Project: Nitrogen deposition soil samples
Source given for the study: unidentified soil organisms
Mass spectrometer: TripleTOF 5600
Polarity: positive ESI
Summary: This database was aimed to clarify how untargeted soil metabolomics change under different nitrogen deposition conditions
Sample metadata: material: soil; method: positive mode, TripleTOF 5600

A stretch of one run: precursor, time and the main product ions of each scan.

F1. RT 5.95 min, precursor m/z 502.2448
strong (>30%): 161.0600 291.1012 323.1285
medium (5-30%): 137.0603 199.0759 231.0833 248.0841 259.0761 260.0840 263.1074 276.0767 292.1105 295.1340 351.1217 383.1541 425.1952
weak (<5%): 203.0821 290.0944

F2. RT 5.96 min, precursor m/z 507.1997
strong (>30%): 137.0596 291.1027 323.1314 507.1950
medium (5-30%): 161.0609 184.0472 199.0784 231.0778 259.0762 263.1067 276.0733 295.1244 345.0919 345.1150 425.1776 447.1598 447.1818
weak (<5%): 327.1142

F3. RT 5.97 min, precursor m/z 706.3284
strong (>30%): 155.0705 290.2717 291.2733 706.3241
medium (5-30%): 69.0360 241.1072 242.2577 292.2742 327.1452 431.1855 517.2432 586.2442 671.2796 689.3088
weak (<5%): 177.0544 259.1217 345.1486 437.1791

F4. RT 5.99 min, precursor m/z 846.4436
strong (>30%): 415.2107
medium (5-30%): 119.0858 135.0809 281.1389 432.2376
weak (<5%): 147.0657 295.1190 397.2005 416.2180

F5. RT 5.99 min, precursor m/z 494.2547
strong (>30%): 80.0512 119.0863
medium (5-30%): 135.0810 415.2106
weak (<5%): 91.0555 107.0871 133.0652 281.1410 397.2017 494.2517

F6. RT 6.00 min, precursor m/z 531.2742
strong (>30%): 119.0860
medium (5-30%): 133.0649 263.1273 531.2758
weak (<5%): 80.0509 83.0503 91.0553 107.0868 111.0445 117.0710 129.0564 135.0804 235.1477 243.1025 277.1078 307.1203 397.1997 411.1850

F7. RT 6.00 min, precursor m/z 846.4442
strong (>30%): 415.2096
medium (5-30%): 119.0854 135.0804 281.1382 432.2365
weak (<5%): 133.0647 147.0648 295.1181 397.2013 413.9063 416.2170 846.4475

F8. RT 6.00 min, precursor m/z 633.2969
strong (>30%): 119.0864 158.0493 225.0853 292.1266 359.1645 359.6640 426.1967 426.6972 437.1839
medium (5-30%): 135.0833 201.0651 241.0676 303.1071 427.1655 587.1044 587.2438 633.2934 633.3041

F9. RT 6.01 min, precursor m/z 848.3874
strong (>30%): 119.0863 415.2119 416.2154 417.2181
medium (5-30%): 120.0896 135.0812 281.1393 282.1422 432.2411 433.2409 434.2440
weak (<5%): 136.0843 295.1181 296.1224 300.1127 367.1479 398.2036 434.1887

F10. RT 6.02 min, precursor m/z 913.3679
strong (>30%): 437.1943 499.1622
medium (5-30%): 453.1559 867.3583 913.3547
weak (<5%): 185.0131 438.1811 499.1058 499.2266 500.1592 913.3771

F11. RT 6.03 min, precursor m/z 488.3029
strong (>30%): 74.0968
medium (5-30%): 95.0861 119.0858 281.1301

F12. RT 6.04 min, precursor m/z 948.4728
strong (>30%): 415.2107
medium (5-30%): 119.0859 135.0802 281.1394 432.2349 534.2697
weak (<5%): 193.0864 295.1205 323.1262 397.1950 416.2223 432.2028 437.1856 457.2264 533.2866 534.1252 534.1532 534.3015

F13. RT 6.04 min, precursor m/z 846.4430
strong (>30%): 415.2102
medium (5-30%): 119.0860 135.0810 281.1388 432.2372
weak (<5%): 147.0645 295.1187 397.2019 846.4469

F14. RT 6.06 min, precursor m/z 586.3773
strong (>30%): 119.0869 415.2104
medium (5-30%): 107.0866 129.0578 135.0809 281.1369 295.1197
weak (<5%): 69.0351 83.0492 99.0451 111.0432 133.0633 172.1147 172.1712 193.0826 214.2567 256.2243 415.2602

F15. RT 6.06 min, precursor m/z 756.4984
strong (>30%): 324.2877
medium (5-30%): 119.0863 279.2611 289.2437 306.2747 307.2569 341.1023 415.2113 417.2082 705.1686 710.3391
weak (<5%): 135.0782 137.1346 271.2483 323.1315 355.1174 415.2032 457.1567

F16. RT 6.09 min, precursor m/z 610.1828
strong (>30%): 221.0827 267.0005 355.0724
medium (5-30%): 119.0857 147.0625 195.0380 281.0522 400.9791 400.9980 415.0273 582.3763
weak (<5%): 73.0478 167.1006 301.1706 371.0916 557.2828 569.2970 575.2658

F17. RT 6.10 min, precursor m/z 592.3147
strong (>30%): 353.1366 455.2110
medium (5-30%): 231.0641 252.1149 455.1889
weak (<5%): 293.0984 320.1153 321.1143 333.1272 371.1160

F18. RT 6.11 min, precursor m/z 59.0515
strong (>30%): 43.0214
medium (5-30%): 41.0416 42.0133 59.0514
weak (<5%): 44.0270 53.0029 54.0138

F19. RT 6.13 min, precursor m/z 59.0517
strong (>30%): 43.0199
medium (5-30%): 41.0402 42.0133
weak (<5%): 44.0275 59.0499

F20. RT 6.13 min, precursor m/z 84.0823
strong (>30%): 42.0371
medium (5-30%): 41.0422 43.0568 57.9358
weak (<5%): 41.9098 41.9125 53.0053 69.0607

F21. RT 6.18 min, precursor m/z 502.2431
strong (>30%): 161.0602 291.1037 323.1291
medium (5-30%): 137.0598 199.0759 231.0815 259.0739 260.0827 263.1040 295.1319 383.1440 393.1746
weak (<5%): 203.0862 232.0899 248.0835 276.0822 290.1927 425.1939

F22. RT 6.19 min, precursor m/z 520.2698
strong (>30%): 46.0679 520.2652
medium (5-30%): 109.1002 119.0830 282.0506 467.3003
weak (<5%): 105.0729

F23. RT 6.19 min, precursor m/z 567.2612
strong (>30%): 195.0347
medium (5-30%): 107.0504

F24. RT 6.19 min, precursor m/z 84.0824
strong (>30%): 42.0362
medium (5-30%): 41.0414 43.0574
weak (<5%): 57.9345 68.0468

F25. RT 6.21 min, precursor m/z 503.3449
strong (>30%): 137.0620 264.1152 291.1011 292.1091 323.1261 324.1414
medium (5-30%): 137.1311 161.0626 162.0631 199.0790 259.0717 260.0798 262.0939 384.1557 440.3316 503.3434
weak (<5%): 138.0664

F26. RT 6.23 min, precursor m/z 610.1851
strong (>30%): 355.0707 400.9759
medium (5-30%): 73.0489 131.0480 147.0744 161.0647 221.0844 266.9949 278.2420 281.0506 415.0496 519.0611 593.3375 610.1801
weak (<5%): 129.0691

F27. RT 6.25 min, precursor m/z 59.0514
strong (>30%): 43.0209
medium (5-30%): 42.0118
weak (<5%): 41.0463 44.0225 53.0054 59.0476 59.0509

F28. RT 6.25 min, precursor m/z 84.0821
strong (>30%): 41.0416 42.0376
medium (5-30%): 43.0577
weak (<5%): 40.9216 41.0543 53.0068 54.0143 57.9374 68.0510

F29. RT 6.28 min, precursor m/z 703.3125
strong (>30%): 467.1405 499.1667 499.1940 583.2369
medium (5-30%): 215.0709 296.2564 296.2686 314.2767 373.2073 375.1253 467.1664 481.1715 602.3262

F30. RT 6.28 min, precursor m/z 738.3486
strong (>30%): 481.1561 499.1556 499.1780 583.2311
medium (5-30%): 277.0797 297.1042 319.0922 322.1186 323.1207 337.1047 339.1318 375.1137 449.1529 467.1603 500.1770 583.2473 703.2913 720.4377

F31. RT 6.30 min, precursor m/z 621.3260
strong (>30%): 265.0839 297.1134 307.1065 339.1237
medium (5-30%): 85.0668 137.0579 191.0730 294.2466 295.2396 327.1227 621.3325
weak (<5%): 145.0874

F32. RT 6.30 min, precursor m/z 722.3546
strong (>30%): 483.1816 585.2661 603.2394
medium (5-30%): 137.0619 161.0585 185.0607 217.0854 289.0798 321.1051 321.1165 339.1257 339.1366 347.1191 377.1425 451.1516 585.2428 585.2546 603.2654

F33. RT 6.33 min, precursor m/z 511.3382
strong (>30%): 511.3398
medium (5-30%): 120.0801 219.1503 220.1520 248.1462 267.1479 268.1548 295.1465 296.1502 395.2157 466.2915 494.2776
weak (<5%): 72.0870 247.1485 274.1974 346.2175 494.2592 494.2934

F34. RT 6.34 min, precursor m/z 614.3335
strong (>30%): 527.3019 573.3112
medium (5-30%): 80.0490 318.2447 336.2444 385.1630 545.3111 555.3042 573.2794 591.3156 597.3863
weak (<5%): 511.3102 527.2662 573.3502

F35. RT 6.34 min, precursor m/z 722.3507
strong (>30%): 217.0816 451.1575 483.1754 585.2451 603.2742
medium (5-30%): 137.0573 137.0651 185.0543 265.0832 337.1010 377.1250 404.0997 419.1327 436.1287 441.1882 469.1483 501.1979 687.3066

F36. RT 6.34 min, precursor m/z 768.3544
strong (>30%): 335.0935 367.1168 455.2488
medium (5-30%): 161.0578 217.0902 277.2139 321.1004
weak (<5%): 349.1171

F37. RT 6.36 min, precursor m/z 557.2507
strong (>30%): 557.2567
medium (5-30%): 107.0491 217.0985 311.0949
weak (<5%): 159.0832

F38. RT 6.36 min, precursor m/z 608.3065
strong (>30%): 163.0765 175.0705 261.2202 278.2525 323.0967 355.1183
medium (5-30%): 149.1296 175.0821 177.1607 187.0831 197.1508 289.1630 296.2626 330.1611
weak (<5%): 153.0523

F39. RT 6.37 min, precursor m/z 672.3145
strong (>30%): 69.0360 155.0709
medium (5-30%): 131.0482 133.0673 345.1474

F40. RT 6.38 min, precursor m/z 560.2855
strong (>30%): 289.0866 321.1095 391.1447 391.1558 409.1610 423.1920 441.1961
medium (5-30%): 85.0647 161.0650 177.0550 306.0768 307.0920 325.0979 325.1163

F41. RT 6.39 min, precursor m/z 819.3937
strong (>30%): 773.3717 773.3954 773.4269
medium (5-30%): 199.1788 227.1772 235.1386 263.1431 362.2235 376.2233 577.3362 735.4907 773.3359 774.3822 819.3858
weak (<5%): 235.1480

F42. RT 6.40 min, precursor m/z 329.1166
strong (>30%): 314.0938
medium (5-30%): 98.9847 258.1059 268.0881 271.0708 271.0811 283.1035 285.0930 286.0965 301.1236 301.1301 311.1159 312.1160 313.0871 329.1195
weak (<5%): 79.0569 215.0814 269.1031

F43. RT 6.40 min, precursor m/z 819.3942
strong (>30%): 757.4116 773.3813
medium (5-30%): 630.3452 757.4467 773.4518

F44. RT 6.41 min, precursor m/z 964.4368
strong (>30%): 964.4376
medium (5-30%): 155.0689 241.1044 327.1437 413.1784 431.1878 585.2596
weak (<5%): 69.0356 173.0814 259.1146 323.1296 345.1611 499.2236 517.2197 603.2418 757.3351 773.3556

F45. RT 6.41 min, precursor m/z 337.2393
strong (>30%): 91.0587 199.1539
medium (5-30%): 55.0558 79.0576 125.0920 129.0733 133.0616

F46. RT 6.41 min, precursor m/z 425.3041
strong (>30%): 291.1028 323.1274
medium (5-30%): 202.0809 203.0860 231.0824 248.0848 263.1072 265.0853 276.0795 277.0837 290.0888 292.1078 293.0827 305.1160 308.1014 393.1656
weak (<5%): 57.0718 220.0909

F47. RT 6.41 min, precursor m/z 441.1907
strong (>30%): 289.0829 325.1742 423.3046
medium (5-30%): 137.0590 149.0571 172.0498 189.0665 307.1512 321.1167 395.1630
weak (<5%): 211.1493

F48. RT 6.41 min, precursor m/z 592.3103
strong (>30%): 211.0571 287.2206 317.1355 409.1570 441.1928
medium (5-30%): 57.0707 85.0673 109.1034 177.0545 193.0490 251.1927 270.2303 271.2138 278.2487 279.2490 295.1136 306.2365 473.2042

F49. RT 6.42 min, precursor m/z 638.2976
strong (>30%): 305.1153 325.1674 325.1791 329.1249 638.2952
medium (5-30%): 80.0497 133.0616 225.0861 278.2600 307.1549 318.2189 329.1044 334.1844 352.2167 352.2379
weak (<5%): 113.0578

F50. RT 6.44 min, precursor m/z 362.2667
strong (>30%): 345.1609 362.2620
medium (5-30%): 81.0677 95.0858 129.0566 155.0714 173.0828 217.1079 235.1961 277.2162
weak (<5%): 71.0869 83.0477 83.0844 85.0632 105.0659 111.1154

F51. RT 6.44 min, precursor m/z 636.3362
strong (>30%): 383.1494 485.2176
medium (5-30%): 177.0593 229.0845 291.1063 297.2395 323.1287 368.1245 517.1859
weak (<5%): 137.0610 161.0632 259.0811 287.1011 317.2321 325.1780 350.2885 351.1151 383.1849

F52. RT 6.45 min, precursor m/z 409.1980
strong (>30%): 101.0577 133.0682 134.0681 182.0853 333.1732
medium (5-30%): 107.0555 181.0804 208.0382 235.1452

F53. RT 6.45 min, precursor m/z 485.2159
strong (>30%): 383.1495
medium (5-30%): 69.0340 170.0705 190.0798 229.0867 265.0936 281.0888 290.0896 291.1057 323.1398 351.1049 351.1251 368.1261 467.3069
weak (<5%): 86.1033 240.1531 336.0722 381.2258

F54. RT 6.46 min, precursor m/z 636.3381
strong (>30%): 383.1500 485.2125
medium (5-30%): 229.0857 291.0957 350.2708 368.1314 624.3624
weak (<5%): 161.0564 263.0963 263.1101 278.2481 294.2333 320.1049 323.1141 323.1332 336.0861 351.1174 368.1504

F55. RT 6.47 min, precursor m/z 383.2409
strong (>30%): 383.2454
medium (5-30%): 119.0833 122.0397 337.2173
weak (<5%): 137.0574 263.1055

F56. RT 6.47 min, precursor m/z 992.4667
strong (>30%): 992.4698
medium (5-30%): 285.1118 327.1409 345.1601 985.3432 985.3776
weak (<5%): 69.0337 155.0752 321.0963 603.3922

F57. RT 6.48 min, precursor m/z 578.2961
strong (>30%): 85.0653 237.0883 241.0854 265.0883 273.1109 297.1129 307.0923 578.2954
medium (5-30%): 57.0716 145.0850 149.0587 181.0678 203.0706 213.0876 321.0925 325.1316 412.3352 426.1951

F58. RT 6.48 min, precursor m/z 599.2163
strong (>30%): 83.0500 499.1553 599.2168
medium (5-30%): 55.0567 97.0282 139.0059 194.9982 213.0426 227.0919 235.0277 281.0692 327.1435 336.0969 365.0798 379.0703 399.1159 425.1135 511.1788

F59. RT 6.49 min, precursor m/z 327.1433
strong (>30%): 83.0488 98.9840
medium (5-30%): 55.0547 55.0592 77.0361 80.9722 81.0695 109.0990 168.0556
weak (<5%): 81.0358 97.0270 152.0561 215.0295

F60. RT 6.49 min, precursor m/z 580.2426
strong (>30%): 83.0495 227.0903 245.0998 327.1409
medium (5-30%): 46.0662 55.0561 81.0342 85.0663 101.0584 127.0392 143.0666 145.0449 209.0766 209.0858 309.1227 328.1492 489.2041 563.3239

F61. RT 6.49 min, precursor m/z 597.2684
strong (>30%): 83.0505 227.0911 245.1018 327.1441 489.1974
medium (5-30%): 55.0564 97.0290 101.0604 127.0391 209.0812 228.0952 309.1339 328.1519 453.1722 471.1903 490.2016 507.2060 571.2446

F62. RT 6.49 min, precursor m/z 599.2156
strong (>30%): 83.0507 599.2148
medium (5-30%): 97.0292 194.9978 209.0870 227.0897 235.0304 249.0404 281.0728 309.0716 327.1428 336.0941 399.1118 409.1468 425.1045 436.1474 499.1638 499.6687

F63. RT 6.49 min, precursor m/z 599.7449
strong (>30%): 83.0498 227.0910 327.1435 499.6618
medium (5-30%): 55.0556 97.0293 101.0585 209.0815 249.0444 281.0682 282.0726 349.1237 399.1125 409.1325 411.1184 425.1124 499.1598 511.1827

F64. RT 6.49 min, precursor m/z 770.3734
strong (>30%): 153.0542 339.1211 369.1219 409.1558 441.1862 441.2003 471.1927 633.2590
medium (5-30%): 276.0742 307.0939 331.1599 338.2608 351.1240 409.1713 425.1912 611.2411 651.2640 651.2842

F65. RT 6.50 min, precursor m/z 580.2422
strong (>30%): 83.0492 227.0888 245.1022
medium (5-30%): 55.0561 85.0306 97.0286 101.0589 127.0382 209.0783 228.0916 309.1363 327.1436 409.1783 453.1750 471.1837
weak (<5%): 133.0617 151.0729 327.1358

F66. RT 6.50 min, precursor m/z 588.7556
strong (>30%): 83.0496 227.0911 245.1002 327.1384
medium (5-30%): 55.0559 85.0297 97.0270 101.0592 109.0292 127.0390 209.0770 291.0986 309.1319 328.1394 409.1797 453.1765 471.1813 489.1964

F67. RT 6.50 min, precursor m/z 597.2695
strong (>30%): 83.0502 227.0916 245.1013 327.1439 489.1934
medium (5-30%): 55.0564 81.0358 97.0287 101.0593 109.0288 127.0399 209.0812 309.1350 328.1461 453.1802 471.1834 507.2142 571.2400

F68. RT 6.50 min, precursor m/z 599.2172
strong (>30%): 83.0510 425.1082 499.1625 599.2146
medium (5-30%): 97.0279 101.0592 139.0088 227.0910 249.0456 281.0732 283.0504 307.0880 309.1409 327.1466 336.0938 337.0551 399.1104 499.6652

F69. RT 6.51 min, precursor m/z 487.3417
strong (>30%): 147.1175 173.1339 175.1521 187.1478 243.1690 451.3337 469.3352 469.3643
medium (5-30%): 121.0977 159.0806 203.1407 451.3082

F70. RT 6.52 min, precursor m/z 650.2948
strong (>30%): 145.0303 177.0550 338.2695
medium (5-30%): 219.0740 335.1332
weak (<5%): 85.0645

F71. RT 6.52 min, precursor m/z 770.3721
strong (>30%): 153.0544 339.1217 409.1643 441.1916 471.2035
medium (5-30%): 167.0722 229.0912 307.0968 311.1251 331.1556 351.1223 369.1347 441.2211 455.2456 499.1706 531.1951 633.2717 651.2664

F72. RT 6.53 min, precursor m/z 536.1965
strong (>30%): 281.0471 341.0167
medium (5-30%): 80.0510 107.0492 119.0877 121.0613 133.0715 134.0689 147.0655 147.0799 163.0758 189.0939 326.9609 415.0340 503.1212
weak (<5%): 73.0458 91.0566 211.0264

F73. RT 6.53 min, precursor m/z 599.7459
strong (>30%): 83.0498 227.0903 327.1505 425.1162 499.6697
medium (5-30%): 55.0550 101.0623 209.0809 228.1024 283.0567 287.1193 302.3116 327.1371 343.0817 411.1465 499.1657 511.1750 529.1949

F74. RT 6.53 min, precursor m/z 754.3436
strong (>30%): 209.0817 251.0883 323.1271 419.1194 483.1802 635.2258
medium (5-30%): 137.0615 163.0736 177.0537 217.0800 291.0975 321.1187 359.1216 436.1382 451.1570 603.2510
weak (<5%): 83.0509
